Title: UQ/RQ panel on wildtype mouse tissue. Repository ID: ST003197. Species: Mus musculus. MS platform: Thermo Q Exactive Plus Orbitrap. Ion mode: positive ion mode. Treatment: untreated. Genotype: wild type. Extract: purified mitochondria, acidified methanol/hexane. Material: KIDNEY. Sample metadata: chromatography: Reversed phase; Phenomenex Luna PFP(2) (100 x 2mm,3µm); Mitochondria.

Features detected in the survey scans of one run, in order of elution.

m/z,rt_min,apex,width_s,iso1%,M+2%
696.654,5.27,3.7e4,12,-,-
992.768,5.28,1.6e5,4,72,-
839.675,5.28,1.5e5,9,58,-
863.772,5.28,1.4e5,4,-,-
940.774,5.28,1.3e5,4,-,-
939.772,5.28,1.1e5,9,-,-
773.558,5.28,8.6e4,9,-,-
837.756,5.28,6.1e4,8,-,-
664.632,5.28,5.6e4,6,23,-
967.781,5.28,4.5e4,2,-,-
997.726,5.28,3.9e4,2,-,-
770.567,5.28,3.7e4,8,-,-
836.734,5.29,1.4e5,12,-,-
808.709,5.29,1.1e5,8,-,-
809.723,5.29,5.5e4,6,-,-
927.766,5.29,4.3e4,10,-,-
901.752,5.30,5.1e4,9,-,-
923.750,5.30,4.7e4,4,-,-
924.776,5.30,4.2e4,6,-,-
610.619,5.31,8.4e4,5,-,-
907.704,5.31,8.2e4,4,-,-
799.646,5.31,5.4e4,6,-,-
631.541,5.31,4.7e4,4,-,-
849.761,5.31,4.4e4,15,-,-
800.659,5.31,4.1e4,6,-,-
768.665,5.32,1.2e5,6,-,-
877.755,5.32,7.4e4,7,76,-
794.709,5.32,7.2e4,4,60,-
859.736,5.32,4.4e4,5,-,-
902.750,5.33,1.3e5,12,63,-
850.738,5.33,9.5e4,4,52,-
906.781,5.33,9.0e4,10,-,-
928.765,5.33,8.5e4,9,83,-
908.694,5.33,6.0e4,6,-,-
796.676,5.33,5.7e4,5,62,-
774.556,5.33,4.8e4,9,-,-
680.658,5.33,4.0e4,10,39,-
771.561,5.33,3.8e4,6,-,-
778.571,5.33,3.6e4,19,44,-
751.609,5.34,9.4e4,5,-,-
932.794,5.34,6.5e4,17,-,-
631.528,5.34,5.8e4,5,-,-
789.530,5.34,4.6e4,3,-,-
927.753,5.34,4.3e4,17,-,-
899.755,5.34,4.3e4,17,-,-
642.505,5.34,3.7e4,14,-,-
921.728,5.35,1.1e5,5,-,-
948.710,5.35,6.1e4,7,-,-
668.623,5.35,5.2e4,20,-,-
971.773,5.35,4.4e4,9,-,-
964.698,5.35,3.6e4,2,-,-
639.661,5.36,1.3e5,11,-,-
666.698,5.36,6.4e4,4,49,-
949.701,5.36,4.2e4,7,-,-
938.779,5.37,1.2e5,11,-,-
900.763,5.37,9.3e4,10,59,-
872.739,5.37,6.5e4,15,-,-
696.641,5.37,5.0e4,6,-,-
874.759,5.38,1.0e5,13,-,-
788.662,5.38,8.5e4,5,-,-
828.549,5.38,6.2e4,11,-,-
925.761,5.38,4.9e4,10,-,-
602.521,5.38,3.9e4,8,-,-
848.753,5.39,8.9e4,15,-,-
601.527,5.39,8.8e4,9,-,-
610.609,5.39,7.8e4,9,-,-
898.752,5.39,6.7e4,16,-,-
787.611,5.39,5.2e4,18,-,-
821.746,5.39,4.4e4,4,-,-
678.674,5.39,3.8e4,28,-,-
834.584,5.40,1.2e5,4,-,-
829.725,5.40,9.3e4,14,-,-
814.685,5.40,9.1e4,17,72,-
847.748,5.40,7.0e4,8,-,-
832.574,5.40,6.6e4,29,-,-
873.760,5.40,6.4e4,15,-,-
822.743,5.40,5.0e4,12,-,-
762.677,5.40,4.8e4,4,74,54
789.676,5.40,4.6e4,5,-,-
936.751,5.41,1.1e5,7,89,-
859.701,5.41,4.9e4,4,-,-
746.564,5.41,4.3e4,4,-,-
885.700,5.42,1.0e5,15,-,-
705.129,5.42,7.5e4,4,-,-
706.130,5.42,5.6e4,4,-,-
962.771,5.42,4.5e4,9,-,-
707.130,5.42,4.2e4,5,53,-
881.772,5.43,1.3e5,10,61,-
676.661,5.43,1.2e5,9,52,-
738.627,5.43,1.1e5,4,47,13
784.578,5.43,8.2e4,53,-,-
780.630,5.43,7.6e4,4,53,-
875.759,5.43,5.1e4,9,-,-
650.871,5.43,4.4e4,6,53,-
812.732,5.43,4.1e4,8,-,-
760.481,5.43,3.8e4,52,-,-
659.659,5.43,3.7e4,7,-,-
736.655,5.44,7.7e4,6,60,-
658.644,5.44,7.6e4,10,-,-
743.538,5.44,6.7e4,7,-,-
789.507,5.44,5.5e4,19,-,-
742.540,5.44,4.7e4,9,-,-
744.544,5.45,8.6e4,8,58,-
753.563,5.45,6.1e4,6,-,-
872.724,5.45,5.9e4,7,-,-
730.563,5.45,5.5e4,54,-,-
746.553,5.45,5.2e4,4,-,-
742.534,5.45,5.1e4,6,-,-
758.571,5.45,4.7e4,65,-,-
818.591,5.45,3.8e4,6,-,-
642.516,5.45,3.7e4,4,-,-
775.564,5.45,3.6e4,12,-,-
710.628,5.46,1.0e5,4,60,21
839.746,5.46,9.5e4,4,-,-
731.566,5.46,5.1e4,6,-,-
776.565,5.47,6.4e4,65,-,-
787.622,5.47,5.2e4,57,-,-
933.671,5.47,4.9e4,3,-,-
740.508,5.47,4.8e4,7,-,-
845.700,5.47,4.7e4,6,-,-
796.653,5.47,4.6e4,3,-,-
806.697,5.47,4.3e4,8,61,-
600.478,5.47,4.1e4,3,-,-
770.575,5.47,4.0e4,4,-,-
608.637,5.49,1.1e5,4,44,-
834.725,5.49,8.8e4,4,-,-
604.604,5.49,5.6e4,7,-,-
812.616,5.49,5.0e4,8,-,-
835.742,5.49,4.8e4,4,-,-
746.568,5.49,4.8e4,5,-,-
830.743,5.49,4.6e4,9,-,-
840.707,5.50,1.2e5,9,-,-
935.717,5.50,1.1e5,17,66,-
790.536,5.50,6.7e4,14,-,-
804.559,5.50,6.2e4,62,-,-
817.710,5.50,4.1e4,9,-,-
613.487,5.50,4.0e4,4,-,-
854.571,5.50,3.7e4,4,-,-
878.743,5.51,1.4e5,3,67,-
942.778,5.51,1.4e5,4,-,-
930.776,5.51,1.1e5,18,66,-
907.659,5.51,7.1e4,8,75,-
947.726,5.51,5.4e4,6,-,-
614.486,5.51,5.4e4,18,-,-
901.678,5.51,3.8e4,3,-,-
721.581,5.52,1.5e5,5,-,-
768.553,5.52,9.9e4,56,-,-
737.551,5.52,3.8e4,6,-,-
810.726,5.53,4.2e4,6,49,-
645.479,5.54,3.6e4,4,-,-
995.808,5.55,4.6e4,5,-,-
989.698,5.56,1.1e5,5,77,46
994.790,5.56,6.9e4,6,-,-
794.492,5.57,6.5e4,7,-,-
769.553,5.57,5.0e4,25,-,-
854.729,5.57,4.5e4,8,-,-
642.513,5.57,4.4e4,78,36,-
910.714,5.58,1.3e5,13,-,-
610.596,5.58,8.9e4,16,-,-
940.693,5.58,7.0e4,4,-,-
900.754,5.58,6.8e4,6,-,-
790.552,5.58,6.2e4,57,-,-
972.765,5.58,4.7e4,10,-,-
702.537,5.58,3.9e4,236,-,-
878.760,5.60,9.0e4,6,52,-
928.756,5.60,4.6e4,5,70,-
852.748,5.60,3.8e4,4,82,-
965.696,5.61,1.4e5,5,62,32
857.693,5.61,6.1e4,4,-,-
858.686,5.61,5.1e4,6,78,-
927.766,5.61,3.8e4,4,-,-
679.485,5.62,4.2e4,108,-,-
917.698,5.63,4.0e4,4,-,-
907.749,5.65,3.9e4,2,-,-
604.613,5.66,5.9e4,47,-,-
672.520,5.66,5.2e4,66,45,36
645.491,5.67,8.1e4,6,39,-
603.441,5.67,5.7e4,6,50,-
659.504,5.67,4.9e4,7,-,-
671.509,5.67,3.6e4,5,-,-
713.551,5.68,5.4e4,4,64,-
622.651,5.68,4.6e4,6,31,-
821.646,5.69,6.1e4,3,40,-
881.741,5.70,4.4e4,9,-,-
891.660,5.72,3.8e4,3,-,-
764.675,5.73,3.7e4,5,74,-
975.739,5.74,7.2e4,6,64,-
816.721,5.74,6.7e4,9,-,-
970.788,5.75,9.2e4,6,73,34
788.497,5.75,7.0e4,11,-,-
876.793,5.75,4.1e4,12,-,-
927.753,5.75,4.0e4,9,-,-
850.762,5.76,4.5e4,14,49,-
840.780,5.77,9.4e4,8,-,-
939.759,5.77,5.9e4,3,-,-
965.691,5.77,5.6e4,5,65,-
940.786,5.77,4.8e4,8,-,-
834.728,5.77,4.4e4,5,62,-
944.783,5.78,1.4e5,3,-,-
945.769,5.78,1.1e5,4,-,-
913.726,5.78,8.5e4,17,-,-
857.768,5.78,6.1e4,7,40,-
841.765,5.78,4.5e4,7,-,-
774.551,5.79,7.7e4,66,-,-
828.551,5.79,6.9e4,63,49,-
621.631,5.79,6.2e4,9,58,13
887.712,5.79,5.3e4,15,-,-
614.481,5.79,3.9e4,3,-,-
610.601,5.80,7.3e4,58,44,-
967.695,5.80,6.0e4,7,77,-
935.701,5.80,4.9e4,13,59,-
769.559,5.80,4.5e4,33,-,-
845.726,5.81,1.4e5,10,59,-
867.714,5.82,1.4e5,5,-,-
863.772,5.82,1.0e5,6,-,-
788.518,5.82,6.9e4,29,-,-
942.813,5.82,5.2e4,6,74,-
836.576,5.82,4.2e4,8,-,-
789.505,5.82,3.8e4,15,-,-
915.786,5.83,9.9e4,4,-,-
692.696,5.83,7.2e4,7,48,-
909.683,5.83,6.8e4,6,65,-
938.740,5.83,5.5e4,9,-,-
932.799,5.83,5.0e4,5,-,-
796.535,5.83,4.6e4,13,-,-
911.717,5.85,1.5e5,16,-,-
972.805,5.85,6.6e4,6,65,33
889.639,5.85,4.3e4,7,-,-
907.794,5.85,3.6e4,3,-,-
614.486,5.87,4.2e4,19,-,-
635.463,5.87,3.8e4,25,-,-
832.590,5.88,7.2e4,80,-,-
753.521,5.88,3.9e4,20,-,-
805.560,5.88,3.9e4,35,-,-
838.760,5.89,9.3e4,9,58,-
636.669,5.89,8.6e4,6,44,-
882.765,5.90,6.2e4,8,-,-
883.779,5.90,5.4e4,4,-,-
668.623,5.90,4.7e4,22,-,-
678.676,5.91,1.0e5,11,-,-
856.739,5.92,1.1e5,6,64,-
796.673,5.92,6.2e4,6,59,-
861.704,5.92,3.7e4,6,-,-
740.514,5.93,4.1e4,49,-,-
830.724,5.94,7.4e4,6,62,-
660.668,5.94,7.0e4,12,52,-
932.812,5.94,5.4e4,9,68,-
961.795,5.94,4.1e4,4,-,-
770.585,5.94,3.7e4,21,49,-
912.726,5.95,9.6e4,13,-,-
628.603,5.95,6.8e4,20,43,-
679.679,5.95,5.0e4,9,30,-
776.572,5.95,4.9e4,10,67,-
746.577,5.95,4.8e4,12,-,-
930.827,5.95,4.0e4,6,-,-
885.704,5.96,8.6e4,15,-,-
906.797,5.96,7.8e4,11,63,47
886.721,5.98,6.4e4,6,51,-
880.767,5.99,5.9e4,9,67,-
904.814,5.99,4.9e4,3,-,-
908.787,5.99,4.5e4,7,-,-
889.658,6.00,7.0e4,9,-,-
909.772,6.00,5.4e4,11,61,-
874.689,6.00,5.3e4,5,-,-
835.591,6.02,7.8e4,46,-,-
600.471,6.02,5.3e4,59,-,-
602.594,6.02,4.2e4,7,-,-
658.509,6.02,4.1e4,122,-,-
861.687,6.03,6.4e4,7,-,-
773.424,6.03,4.0e4,5,50,-
878.798,6.03,3.7e4,7,-,-
635.462,6.04,3.9e4,22,-,-
820.744,6.05,4.1e4,7,30,-
823.680,6.06,1.2e5,7,51,23
839.648,6.06,9.2e4,9,-,-
840.678,6.06,5.5e4,8,-,-
836.594,6.06,5.4e4,81,-,-
796.518,6.06,5.2e4,14,-,-
788.623,6.06,4.9e4,54,-,-
814.661,6.06,3.8e4,13,39,-
819.727,6.07,9.9e4,6,-,-
792.714,6.08,6.8e4,7,59,-
644.497,6.08,6.2e4,303,-,-
959.680,6.08,5.7e4,9,71,53
797.673,6.08,5.1e4,7,50,-
634.454,6.09,8.5e4,257,-,-
794.632,6.09,5.9e4,7,-,-
746.588,6.09,3.6e4,4,-,-
864.775,6.10,7.1e4,9,-,-
933.666,6.15,6.4e4,6,-,-
983.277,6.18,9.3e4,31,-,-
795.499,6.18,5.0e4,23,-,-
614.488,6.18,3.7e4,9,-,-
925.791,6.19,1.2e5,14,-,-
786.605,6.19,5.9e4,20,-,-
939.740,6.19,4.9e4,9,73,52
914.730,6.19,4.8e4,8,69,-
746.577,6.19,4.1e4,10,-,-
796.538,6.20,4.1e4,7,-,-
972.796,6.20,3.7e4,3,62,-
951.825,6.21,3.9e4,18,-,-
918.841,6.22,1.5e5,7,62,66
822.617,6.22,4.6e4,7,-,-
794.640,6.23,9.7e4,7,65,-
796.671,6.23,8.6e4,6,58,24
984.274,6.24,5.8e4,32,42,22
945.696,6.24,5.6e4,7,-,-
918.671,6.24,3.7e4,3,-,-
786.499,6.25,5.8e4,44,-,-
858.769,6.29,9.5e4,7,48,-
794.496,6.29,8.8e4,11,58,-
884.779,6.29,7.5e4,10,-,-
817.456,6.29,7.1e4,76,-,-
905.710,6.29,5.0e4,6,-,-
833.589,6.29,3.8e4,20,-,-
889.724,6.30,8.3e4,9,-,-
879.701,6.30,4.1e4,4,-,-
921.723,6.32,3.8e4,2,-,-
909.762,6.36,3.6e4,9,-,-
919.687,6.37,8.1e4,4,-,-
969.729,6.40,1.2e5,7,67,39
876.672,6.41,4.5e4,6,-,-
985.695,6.41,3.8e4,15,87,-
913.742,6.42,4.2e4,7,-,-
918.682,6.43,1.1e5,10,-,-
930.750,6.44,5.5e4,14,-,-
672.527,6.44,5.0e4,232,-,-
961.694,6.45,6.0e4,17,-,-
820.607,6.45,5.1e4,16,51,-
616.464,6.45,4.6e4,274,-,-
753.514,6.45,4.1e4,120,-,-
635.461,6.46,3.6e4,26,-,-
862.711,6.47,9.5e4,5,81,-
808.595,6.48,9.9e4,104,44,-
962.699,6.48,4.6e4,15,80,-
602.519,6.49,4.3e4,6,-,-
631.626,6.50,1.3e5,11,-,-
601.526,6.50,1.2e5,5,-,-
773.426,6.50,5.4e4,22,-,-
600.486,6.50,4.1e4,4,-,-
761.599,6.50,3.9e4,31,-,-
604.607,6.51,6.4e4,17,44,-
786.624,6.51,6.0e4,7,-,-
811.603,6.51,5.6e4,23,-,-
669.422,6.51,3.9e4,49,-,-
819.597,6.51,3.7e4,9,-,-
704.517,6.51,3.7e4,226,-,-
790.564,6.51,3.6e4,6,-,-
716.553,6.52,4.5e4,274,44,-
788.635,6.52,4.4e4,14,-,-
855.744,6.52,3.8e4,10,-,-
880.752,6.53,5.8e4,10,-,-
755.574,6.53,4.8e4,10,76,45
841.675,6.56,1.6e5,9,55,25
794.736,6.56,5.4e4,8,52,-
936.685,6.57,5.2e4,9,69,-
935.685,6.61,7.4e4,15,-,-
909.673,6.64,3.6e4,17,-,-
796.522,6.65,5.1e4,135,-,-
794.493,6.67,6.8e4,28,-,-
774.555,6.67,4.4e4,23,-,-
950.826,6.70,1.3e5,12,82,47
955.773,6.70,1.0e5,22,69,-
681.486,6.71,9.1e4,24,26,-
786.480,6.71,6.0e4,17,-,-
790.544,6.71,4.7e4,23,-,-
736.546,6.72,6.4e4,239,-,-
945.730,6.73,1.5e5,11,-,-
946.721,6.73,1.1e5,12,47,-
971.746,6.73,6.2e4,20,74,38
927.814,6.73,4.7e4,10,31,-
784.589,6.73,4.6e4,14,-,-
921.697,6.74,5.9e4,4,-,-
804.559,6.74,4.6e4,20,-,-
746.575,6.74,3.7e4,31,-,-
771.644,6.76,4.3e4,13,-,-
907.718,6.77,1.2e5,9,63,-
897.753,6.77,4.4e4,18,-,-
933.726,6.77,3.8e4,7,54,-
912.812,6.78,5.5e4,12,63,-
917.748,6.78,5.1e4,7,-,-
881.703,6.81,1.1e5,8,66,34
786.632,6.82,6.9e4,10,-,-
613.612,6.82,4.4e4,11,-,-
862.795,6.83,6.6e4,7,-,-
834.758,6.84,1.4e5,7,59,24
839.714,6.84,1.1e5,7,73,-
855.692,6.84,7.8e4,7,62,37
841.696,6.84,3.9e4,15,60,-
820.618,6.85,3.7e4,6,-,-
810.584,6.86,5.4e4,3,-,-
612.555,6.87,7.8e4,6,39,-
810.677,6.90,8.5e4,12,58,-
626.580,6.92,4.1e4,20,-,-
963.714,6.94,6.1e4,10,89,66
947.744,6.95,6.7e4,7,61,-
931.770,6.96,1.1e5,13,64,-
810.546,6.96,4.2e4,8,-,-
928.843,6.97,6.3e4,9,-,-
926.817,6.98,1.4e5,12,61,-
